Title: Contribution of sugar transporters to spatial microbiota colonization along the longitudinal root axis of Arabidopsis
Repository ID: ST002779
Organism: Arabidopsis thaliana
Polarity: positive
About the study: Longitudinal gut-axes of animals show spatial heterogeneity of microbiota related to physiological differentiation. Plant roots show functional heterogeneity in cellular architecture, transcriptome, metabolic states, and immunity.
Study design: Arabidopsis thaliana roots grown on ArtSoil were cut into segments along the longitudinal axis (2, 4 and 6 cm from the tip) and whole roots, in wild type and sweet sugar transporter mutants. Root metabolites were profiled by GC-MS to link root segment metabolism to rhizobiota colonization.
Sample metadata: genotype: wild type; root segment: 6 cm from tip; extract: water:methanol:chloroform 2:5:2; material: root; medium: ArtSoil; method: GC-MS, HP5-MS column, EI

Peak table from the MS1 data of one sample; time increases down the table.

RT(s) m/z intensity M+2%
316 191.118 1.5e4 -
316 127.026 9.8e3 -
316 113.048 3.2e3 -
317 148.070 2.9e4 -
317 191.116 1.8e4 -
317 66.022 7.6e3 -
317 103.055 3.9e3 -
317 150.057 3.1e3 -
317 126.018 6.7e3 -
318 284.053 2.3e4 -
318 267.023 2.3e4 -
318 176.991 9.6e3 -
318 208.037 8.2e3 -
318 193.987 7.2e3 -
318 119.037 5.9e3 -
318 268.023 5.5e3 -
318 119.000 5.3e3 -
318 133.516 4.4e3 -
318 190.024 3.1e3 -
318 250.999 1.8e4 -
318 175.044 1.7e4 -
318 131.040 1.6e4 -
318 249.992 1.6e4 -
318 189.024 1.5e4 -
318 125.000 9.0e3 -
318 285.052 7.7e3 -
318 192.011 6.8e3 -
318 178.997 6.6e3 -
318 234.976 6.2e3 -
318 162.973 5.9e3 -
318 209.031 5.6e3 -
318 115.006 5.5e3 -
318 102.968 5.3e3 -
318 203.006 5.2e3 -
318 194.986 5.1e3 -
318 159.117 4.9e3 -
318 299.065 4.7e3 17
318 164.980 4.2e3 -
318 103.003 3.9e3 -
318 251.999 3.8e3 -
